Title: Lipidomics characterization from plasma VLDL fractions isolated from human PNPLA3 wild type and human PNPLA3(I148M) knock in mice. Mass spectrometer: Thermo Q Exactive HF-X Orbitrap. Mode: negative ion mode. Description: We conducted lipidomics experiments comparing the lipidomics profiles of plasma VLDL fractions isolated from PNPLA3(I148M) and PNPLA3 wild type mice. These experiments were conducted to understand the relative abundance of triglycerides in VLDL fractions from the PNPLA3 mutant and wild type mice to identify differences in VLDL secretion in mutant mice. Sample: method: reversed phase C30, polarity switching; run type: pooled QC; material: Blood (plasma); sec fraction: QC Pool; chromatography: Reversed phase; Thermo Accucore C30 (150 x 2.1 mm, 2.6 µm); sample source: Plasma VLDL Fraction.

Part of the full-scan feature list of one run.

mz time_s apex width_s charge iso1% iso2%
228.9939 1449 2.8e4 48 - - -
568.8895 1449 2.5e4 28 - - -
513.4160 1449 4.9e4 166 - - -
472.3905 1449 2.3e4 11 - - -
803.8234 1449 2.2e4 7 - - -
739.7192 1449 2.2e4 11 - - -
552.4301 1449 3.1e4 156 - - -
257.0519 1449 2.2e4 9 - - -
299.2592 1450 5.3e4 349 - - -
528.4522 1450 3.9e4 60 - - -
663.5500 1450 2.6e4 21 - - -
620.5292 1450 2.7e4 17 - - -
525.4522 1450 2.4e4 25 - - -
450.9935 1451 2.3e4 3 - - -
751.7035 1452 2.4e4 12 - - -
828.6238 1452 2.2e4 11 - - -
313.1748 1452 2.2e4 12 - - -
214.5269 1452 2.1e4 3 - - -
485.9579 1452 2.2e4 4 - - -
539.4501 1452 2.2e4 9 - - -
710.6496 1454 4.6e4 150 - - -
348.9629 1454 2.8e4 38 - - -
497.4853 1454 2.4e4 16 - - -
240.0589 1454 2.1e4 7 - - -
727.5996 1454 3.5e4 188 - - -
623.5996 1454 3.1e4 6 - - -
553.8801 1454 2.8e4 39 - - -
585.4922 1454 2.3e4 6 - - -
507.4783 1454 2.2e4 7 - - -
770.7149 1454 2.1e4 20 - - -
525.4899 1455 2.5e4 25 - - -
577.4428 1455 2.5e4 18 - - -
671.5657 1455 2.8e4 8 - - -
510.8831 1455 2.7e4 10 - - -
757.6465 1455 2.2e4 10 - - -
570.8252 1455 2.1e4 10 - - -
451.4159 1456 3.0e4 75 - - -
585.4557 1456 2.7e4 8 - - -
675.4339 1456 2.3e4 4 - - -
316.9087 1456 2.1e4 10 - - -
485.4031 1456 3.5e4 209 - - -
488.9487 1456 2.4e4 16 - - -
692.7012 1456 2.1e4 2 - - -
695.6549 1457 2.7e4 4 - - -
221.1545 1457 4.3e4 192 - - -
679.6615 1457 3.3e4 8 - - -
361.1638 1457 3.0e4 132 - - -
288.1400 1457 2.5e4 20 - - -
553.4265 1457 2.7e4 10 - - -
601.4875 1457 2.5e4 18 - - -
257.9681 1457 2.3e4 9 - - -
690.5703 1457 2.3e4 8 - - -
767.7509 1457 2.1e4 2 - - -
701.6156 1458 3.2e4 26 - - -
564.8953 1459 2.7e4 3 - - -
685.5064 1459 2.7e4 20 - - -
549.5257 1459 2.6e4 13 - - -
472.3901 1459 2.2e4 2 - - -
657.4750 1460 3.3e4 79 - - -
661.5277 1460 3.2e4 3 - - -
559.4938 1460 2.6e4 7 - - -
511.4370 1460 2.3e4 3 - - -
577.4432 1460 2.1e4 8 - - -
655.1597 1460 3.2e4 50 - - -
507.9003 1460 2.9e4 53 - - -
369.1275 1460 2.7e4 3 - - -
761.6042 1460 2.3e4 3 - - -
213.1130 1460 2.3e4 4 - - -
474.9329 1461 3.2e4 218 - - -
751.7032 1461 2.5e4 12 - - -
570.5186 1461 2.4e4 2 - - -
450.9936 1461 2.3e4 6 - - -
817.8393 1461 2.3e4 7 - - -
536.4365 1462 3.3e4 91 - - -
668.6099 1462 2.8e4 11 - - -
227.0050 1463 3.6e4 89 - - -
653.6101 1463 2.9e4 10 - - -
609.4888 1463 2.3e4 4 - - -
214.5284 1463 2.7e4 8 - - -
539.5317 1463 2.3e4 14 - - -
585.4920 1463 2.1e4 4 - - -
427.4067 1463 2.1e4 9 - - -
345.0320 1464 4.5e4 141 - - -
612.5665 1464 3.3e4 25 - - -
684.6056 1464 3.1e4 43 - - -
505.4397 1464 2.6e4 38 - - -
465.4315 1464 5.1e4 163 - - -
265.9508 1464 4.5e4 145 - - -
590.8320 1464 2.5e4 47 - - -
462.8886 1464 2.1e4 7 - - -
515.1307 1464 2.1e4 3 - - -
343.9257 1465 5.1e4 124 - - -
592.4517 1465 2.6e4 52 - - -
280.9453 1465 2.0e4 4 - - -
549.4115 1465 2.5e4 50 - - -
661.5275 1465 2.0e4 2 - - -
305.1469 1466 2.7e4 42 - - -
671.5654 1466 2.6e4 9 - - -
507.4784 1466 2.3e4 11 - - -
203.9405 1466 2.1e4 8 - - -
722.5884 1466 2.1e4 4 - - -
488.8614 1466 2.1e4 11 - - -
667.6262 1466 3.5e4 7 - - -
511.5005 1466 3.2e4 155 - - -
325.9556 1466 2.6e4 4 - - -
718.6112 1467 2.8e4 57 - - -
540.8328 1467 2.4e4 19 - - -
496.8496 1467 2.3e4 8 - - -
573.4556 1467 3.1e4 42 - - -
302.5982 1467 2.5e4 19 - - -
500.4216 1467 2.2e4 5 - - -
713.6192 1468 4.7e4 57 - - -
519.9190 1468 3.5e4 61 - - -
529.4294 1468 3.3e4 192 - - -
761.7758 1468 2.5e4 8 - - -
620.5290 1468 2.3e4 13 - - -
503.4304 1468 2.2e4 6 - - -
814.6014 1468 2.1e4 8 - - -
517.9219 1468 3.7e4 197 - - -
539.4499 1468 2.5e4 8 - - -
206.9422 1468 2.4e4 4 - - -
296.8903 1468 2.3e4 12 - - -
663.5495 1468 2.2e4 14 - - -
313.2387 1468 2.1e4 4 - - -
693.6578 1469 2.7e4 27 - - -
214.5317 1469 2.5e4 2 - - -
394.1751 1469 2.4e4 12 - - -
696.6422 1469 2.3e4 10 - - -
413.3638 1469 2.2e4 4 - - -
825.7748 1469 2.1e4 2 - - -
361.1639 1470 2.4e4 2 - - -
744.6379 1470 2.4e4 24 - - -
349.8749 1470 2.3e4 5 - - -
511.4369 1470 2.2e4 13 - - -
813.5981 1470 4.2e4 154 - - -
601.4874 1470 3.0e4 21 - - -
488.9487 1471 2.5e4 34 - - -
623.5994 1471 2.3e4 9 - - -
201.1128 1471 2.1e4 27 - - -
643.5343 1471 4.0e4 235 - - -
639.5963 1471 3.4e4 15 - - -
483.9611 1471 2.3e4 8 - - -
561.4550 1471 2.1e4 3 - - -
481.3322 1472 2.8e4 70 - - -
542.8302 1472 2.6e4 7 - - -
739.7192 1472 2.5e4 39 - - -
665.6276 1472 3.2e4 101 - - -
539.4500 1472 2.3e4 11 - - -
269.2123 1472 2.3e4 11 - - -
213.1129 1472 2.1e4 13 - - -
457.9189 1472 2.0e4 5 - - -
717.6126 1473 5.1e4 190 - - -
301.8886 1473 4.0e4 277 - - -
469.4538 1473 3.5e4 285 - - -
454.9004 1473 3.3e4 188 - - -
675.4339 1473 3.0e4 13 - - -
525.4522 1473 2.2e4 9 - - -
678.6861 1473 2.2e4 10 - - -
656.6285 1474 3.6e4 54 - - -
338.1975 1474 2.7e4 45 - - -
553.4264 1474 2.6e4 18 - - -
313.1748 1474 2.1e4 14 - - -
521.4187 1474 4.2e4 142 - - -
770.7150 1474 3.0e4 36 - - -
450.9935 1474 2.9e4 13 - - -
206.9421 1474 2.2e4 5 - - -
673.5824 1475 3.6e4 143 - - -
530.9344 1475 3.5e4 29 - - -
662.5391 1475 3.5e4 115 - - -
653.6100 1475 3.0e4 8 - - -
661.5279 1475 2.9e4 9 - - -
739.6647 1475 2.8e4 37 - - -
757.6467 1475 2.6e4 3 - - -
733.5661 1475 2.1e4 7 - - -
589.4887 1475 4.8e4 176 - - -
401.9256 1475 3.4e4 76 - - -
427.3794 1475 2.8e4 70 - - -
751.7038 1475 2.7e4 8 - - -
214.5343 1475 2.5e4 4 - - -
684.6597 1475 2.4e4 19 - - -
539.5317 1475 2.4e4 14 3 73 -
608.4925 1475 2.2e4 6 - - -
371.0663 1475 2.1e4 6 - - -
483.9606 1476 3.0e4 3 - - -
479.4472 1476 2.9e4 152 - - -
667.6264 1476 2.7e4 8 - - -
581.1408 1476 2.2e4 4 - - -
526.8164 1476 2.2e4 19 - - -
634.5089 1476 4.9e4 126 - - -
483.4240 1476 3.1e4 137 - - -
633.4606 1476 2.4e4 17 - - -
540.5090 1476 2.3e4 9 - - -
585.4554 1476 2.3e4 7 - - -
361.1637 1477 2.4e4 12 - - -
578.4462 1478 5.2e4 156 - - -
562.4518 1478 3.8e4 115 - - -
625.5789 1478 3.3e4 58 - - -
280.9455 1478 2.9e4 8 - - -
668.6095 1479 3.1e4 11 - - -
549.4114 1479 2.5e4 7 - - -
690.5705 1479 2.1e4 8 - - -
514.4374 1479 3.5e4 114 - - -
485.9582 1479 2.0e4 4 - - -
600.5112 1480 5.1e4 196 - - -
511.4551 1480 3.2e4 151 - - -
616.5055 1480 2.7e4 13 - - -
447.0643 1480 2.3e4 9 - - -
534.9284 1480 2.2e4 14 - - -
519.3825 1480 2.2e4 5 - - -
515.1311 1480 2.1e4 8 - - -
615.5033 1481 5.0e4 83 - - -
574.8191 1481 3.0e4 192 - - -
570.8249 1481 2.6e4 16 - - -
610.5676 1481 3.6e4 76 - - -
612.5663 1481 2.8e4 5 - - -
247.1048 1481 2.6e4 33 - - -
496.8498 1481 2.2e4 10 - - -
703.6198 1481 2.2e4 10 - - -
257.9681 1481 2.1e4 7 - - -
574.4956 1482 5.1e4 101 - - -
646.5462 1482 4.9e4 106 - - -
429.3570 1482 2.6e4 4 - - -
718.6106 1482 2.4e4 27 - - -
557.4807 1482 2.4e4 26 - - -
203.9406 1482 2.2e4 7 - - -
313.2750 1483 4.1e4 184 - - -
280.9832 1483 3.2e4 214 - - -
577.4426 1483 2.2e4 22 - - -
592.4516 1484 2.2e4 4 - - -
525.4897 1484 2.3e4 15 - - -
497.4850 1485 3.1e4 29 - - -
685.5065 1485 2.6e4 19 - - -
751.7053 1485 2.5e4 5 - - -
510.8833 1485 2.3e4 4 - - -
661.5280 1485 2.4e4 15 - - -
541.4288 1486 3.4e4 95 - - -
733.7452 1486 2.5e4 14 - - -
567.4810 1486 2.1e4 6 - - -
569.4595 1486 3.4e4 161 - - -
597.4909 1486 2.6e4 19 - - -
557.9170 1486 2.4e4 30 - - -
267.0681 1486 2.3e4 25 - - -
825.7739 1486 2.2e4 9 - - -
667.6273 1487 2.9e4 8 - - -
653.6092 1487 2.5e4 19 - - -
348.9629 1487 2.1e4 3 - - -
688.4716 1487 2.1e4 8 - - -
450.9933 1487 2.2e4 6 - - -
485.9579 1487 2.1e4 6 - - -
701.6153 1487 2.9e4 16 - - -
481.3322 1487 2.6e4 15 - - -
511.4371 1487 2.6e4 3 - - -
206.9420 1487 2.2e4 9 - - -
323.9093 1487 2.1e4 3 - - -
597.5477 1488 3.8e4 101 - - -
461.1596 1488 3.2e4 71 - - -
714.6232 1488 2.5e4 56 - - -
257.0519 1488 2.4e4 38 - - -
570.5191 1488 2.4e4 11 - - -
211.0461 1489 3.0e4 52 - - -
664.6701 1489 2.9e4 34 - - -
553.4258 1489 2.8e4 13 - - -
503.4310 1489 2.3e4 9 - - -
593.4949 1489 2.9e4 24 - - -
568.8896 1489 2.3e4 19 - - -
612.5453 1490 5.0e4 20 - - -
283.2644 1490 2.9e4 51 - - -
620.5291 1490 2.7e4 20 - - -
500.4216 1490 2.4e4 28 - - -
394.1750 1490 2.3e4 14 - - -
692.7015 1490 2.2e4 4 - - -
707.6928 1490 2.2e4 6 - - -
214.5337 1491 2.5e4 5 - - -
376.9037 1491 2.2e4 6 - - -
384.3568 1491 3.2e4 237 - - -
248.8992 1491 2.7e4 6 - - -
605.4288 1491 2.5e4 19 - - -
655.1595 1491 2.3e4 7 - - -
663.5502 1492 2.5e4 13 - - -
483.9610 1492 2.1e4 16 - - -
566.8925 1492 3.3e4 198 - - -
540.8329 1492 2.3e4 14 - - -
781.5299 1492 2.0e4 2 - - -
214.5294 1493 3.4e4 12 - - -
668.6100 1493 3.2e4 11 - - -
249.0421 1493 2.8e4 18 - - -
719.7294 1493 2.7e4 32 - - -
206.9422 1493 2.1e4 2 - - -
541.4472 1493 5.0e4 309 - - -
525.4897 1493 2.8e4 13 - - -
240.0590 1493 2.3e4 6 - - -
601.4872 1493 2.3e4 13 - - -
539.8643 1493 2.2e4 11 - - -
239.0668 1493 2.2e4 3 - - -
361.1637 1493 2.1e4 10 - - -
628.5426 1494 5.0e4 151 - - -
617.5207 1494 4.8e4 154 - - -
465.3565 1494 3.9e4 104 - - -
590.8318 1494 2.6e4 10 - - -
348.9629 1494 2.4e4 10 - - -
472.3905 1494 2.8e4 38 - - -
512.4769 1494 2.7e4 16 - - -
561.4556 1494 2.6e4 6 - - -
529.4478 1494 2.6e4 18 - - -
540.5086 1494 2.0e4 13 - - -
702.5854 1495 4.9e4 142 - - -
471.9422 1495 3.6e4 59 - - -
542.4872 1495 3.2e4 34 - - -
553.8797 1495 3.0e4 18 - - -
441.4224 1495 2.6e4 51 - - -
549.4116 1495 2.1e4 10 - - -
814.6017 1495 2.1e4 8 - - -
507.4032 1495 4.5e4 149 - - -
760.5849 1495 2.9e4 9 - - -
497.4208 1495 2.4e4 9 - - -
241.0565 1495 2.1e4 4 - - -
585.5136 1495 2.1e4 8 - - -
204.9400 1495 4.9e4 266 - - -
248.9027 1495 3.0e4 8 - - -
549.5257 1495 2.3e4 31 - - -
450.9933 1495 2.2e4 8 - - -
243.1964 1496 4.5e4 284 - - -
597.5272 1496 3.8e4 25 - - -
577.4421 1496 2.3e4 5 - - -
296.8903 1496 2.7e4 16 - - -
823.6245 1496 2.6e4 8 - - -
598.5320 1497 2.4e4 4 - - -
733.7450 1497 2.1e4 5 - - -
228.9939 1497 2.7e4 25 - - -
371.0662 1497 2.2e4 9 - - -
361.0824 1498 5.9e4 192 - - -
289.1156 1498 3.9e4 94 - - -
703.4649 1498 3.4e4 124 1 71 -
570.4996 1498 2.9e4 13 - - -
302.6017 1498 2.2e4 5 - - -
597.4909 1498 2.2e4 4 - - -
675.4336 1499 2.6e4 20 - - -
201.1127 1499 2.6e4 8 - - -
280.9455 1499 2.3e4 12 - - -
309.9755 1499 2.3e4 7 - - -
457.3887 1499 4.9e4 98 - - -
247.1047 1499 2.9e4 16 - - -
731.4962 1499 2.8e4 80 - - -
471.4048 1500 4.7e4 92 - - -
514.4554 1500 3.2e4 121 - - -
578.8694 1500 2.6e4 7 - - -
302.9850 1500 2.1e4 20 - - -
557.9168 1500 4.9e4 6 - - -
510.8823 1500 3.1e4 9 - - -
257.0519 1500 3.0e4 10 - - -
695.6559 1500 2.8e4 7 - - -
317.2319 1500 2.7e4 12 - - -
623.5992 1500 2.7e4 13 - - -
357.0119 1500 2.6e4 3 - - -
688.4723 1500 2.4e4 10 - - -
393.9430 1500 2.1e4 4 - - -
235.0847 1500 2.1e4 5 - - -
679.6614 1500 2.1e4 5 - - -
514.8937 1501 4.8e4 6 - - -
715.5014 1501 4.2e4 8 1 56 -
667.6261 1501 3.3e4 8 - - -
724.8732 1501 3.2e4 5 - - -
743.5331 1501 3.1e4 7 1 74 -
325.9557 1501 3.0e4 7 - - -
582.8811 1501 2.8e4 5 - - -
367.9067 1501 4.0e4 7 - - -
535.9351 1501 3.9e4 14 - - -
226.0066 1501 3.3e4 12 - - -
659.4382 1501 2.6e4 7 - - -
435.8939 1501 2.4e4 5 - - -
771.5642 1501 2.3e4 8 1 72 -
262.9119 1501 2.1e4 6 - - -
260.9163 1502 5.3e4 5 - - -
442.8943 1502 4.6e4 93 - - -
430.9267 1502 4.3e4 5 - - -
212.9105 1502 4.0e4 5 - - -
295.8877 1502 3.8e4 5 - - -
271.0134 1502 3.8e4 19 - - -
289.2006 1502 3.6e4 5 - - -
616.8801 1502 3.0e4 5 - - -
498.9148 1502 2.9e4 3 - - -
625.9044 1502 2.8e4 6 - - -
261.1691 1502 2.7e4 6 - - -
240.9286 1502 2.6e4 5 - - -
264.9887 1502 2.4e4 5 - - -
604.8723 1502 2.3e4 4 - - -
584.9167 1502 2.3e4 6 - - -
634.8903 1502 2.3e4 5 - - -
394.8914 1502 2.2e4 4 - - -
464.8791 1502 2.2e4 4 - - -
603.9228 1502 2.1e4 6 - - -
376.9040 1502 2.0e4 4 - - -
387.1147 1502 4.9e4 6 - - -
396.8912 1502 4.4e4 5 - - -
687.4693 1502 4.4e4 17 - - -
363.8755 1502 3.5e4 4 - - -
227.9002 1502 3.3e4 6 - - -
536.8846 1502 3.2e4 5 - - -
630.8946 1502 2.6e4 7 - - -
585.3437 1502 2.5e4 5 - - -
